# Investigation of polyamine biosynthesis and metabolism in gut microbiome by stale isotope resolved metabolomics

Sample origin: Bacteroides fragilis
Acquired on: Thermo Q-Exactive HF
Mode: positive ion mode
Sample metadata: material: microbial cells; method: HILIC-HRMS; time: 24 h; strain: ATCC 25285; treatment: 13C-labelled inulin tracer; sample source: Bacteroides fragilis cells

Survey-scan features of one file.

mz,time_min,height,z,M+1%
175.098,0.52,4.2e5,-,-
187.098,0.52,2.9e5,-,-
109.076,0.53,2.8e6,-,-
99.056,0.53,2.8e6,-,-
110.071,0.53,2.7e6,-,-
113.071,0.53,2.7e6,-,-
138.102,0.53,2.7e6,-,-
95.061,0.53,2.6e6,-,-
136.087,0.53,2.4e6,-,-
70.066,0.53,2.3e6,-,-
84.056,0.53,2.2e6,-,-
96.081,0.53,1.9e6,-,-
86.060,0.53,1.9e6,-,-
60.045,0.53,1.8e6,-,-
123.092,0.53,1.6e6,-,-
125.071,0.53,1.6e6,-,-
150.102,0.53,1.5e6,-,-
71.061,0.53,1.4e6,-,-
98.060,0.53,1.4e6,-,-
126.066,0.53,1.1e6,-,-
163.098,0.53,1.1e6,-,-
84.045,0.53,1.0e6,-,-
84.081,0.53,9.9e5,-,-
137.082,0.53,9.8e5,-,-
100.051,0.53,9.6e5,-,-
89.071,0.53,8.9e5,-,-
112.076,0.53,8.9e5,-,-
152.082,0.53,8.8e5,-,-
148.087,0.53,8.2e5,-,-
110.060,0.53,7.9e5,-,-
149.082,0.53,7.9e5,-,-
134.071,0.53,7.8e5,-,-
138.066,0.53,7.3e5,-,-
137.107,0.53,6.1e5,-,-
86.097,0.53,5.9e5,-,-
123.067,0.53,5.7e5,-,-
164.082,0.53,5.4e5,-,-
125.082,0.53,5.2e5,-,-
150.066,0.53,4.9e5,-,-
153.102,0.53,4.6e5,-,-
102.055,0.53,4.6e5,-,-
178.097,0.53,4.4e5,-,-
151.086,0.53,4.0e5,-,-
161.082,0.53,3.8e5,-,-
192.113,0.53,3.4e5,-,-
165.077,0.53,3.0e5,-,-
141.066,0.53,3.0e5,-,-
173.082,0.53,2.9e5,-,-
191.093,0.53,2.8e5,-,-
202.108,0.53,2.6e5,-,-
127.050,0.53,2.5e5,-,-
154.097,0.54,2.4e6,-,-
151.098,0.54,2.1e6,-,-
129.102,0.54,2.1e6,-,-
142.097,0.54,2.1e6,-,-
168.113,0.54,2.0e6,-,-
165.113,0.54,1.9e6,-,-
128.082,0.54,1.9e6,-,-
153.113,0.54,1.8e6,-,-
152.118,0.54,1.8e6,-,-
131.082,0.54,1.8e6,-,-
100.087,0.54,1.8e6,-,-
127.087,0.54,1.8e6,-,-
156.113,0.54,1.7e6,-,-
130.098,0.54,1.7e6,-,-
169.108,0.54,1.6e6,-,-
140.082,0.54,1.6e6,-,-
179.129,0.54,1.6e6,-,-
167.129,0.54,1.5e6,-,-
183.124,0.54,1.5e6,-,-
128.118,0.54,1.5e6,-,-
177.113,0.54,1.5e6,-,-
145.097,0.54,1.4e6,-,-
114.066,0.54,1.4e6,-,-
166.097,0.54,1.3e6,-,-
195.124,0.54,1.3e6,-,-
182.129,0.54,1.3e6,-,-
181.108,0.54,1.2e6,-,-
141.102,0.54,1.2e6,-,-
144.113,0.54,1.2e6,-,-
191.129,0.54,1.1e6,-,-
209.140,0.54,1.1e6,-,-
117.066,0.54,1.1e6,-,-
180.113,0.54,1.1e6,-,-
170.129,0.54,1.0e6,-,-
155.093,0.54,1.0e6,-,-
116.082,0.54,1.0e6,-,-
166.134,0.54,9.6e5,-,-
127.123,0.54,9.4e5,-,-
184.108,0.54,9.3e5,-,-
193.108,0.54,9.0e5,-,-
159.113,0.54,8.8e5,-,-
207.124,0.54,8.8e5,-,-
193.145,0.54,8.8e5,-,-
172.108,0.54,8.7e5,-,-
170.092,0.54,8.4e5,-,-
181.145,0.54,8.4e5,-,-
222.135,0.54,8.0e5,-,-
127.098,0.54,7.8e5,-,-
192.124,0.54,7.8e5,-,-
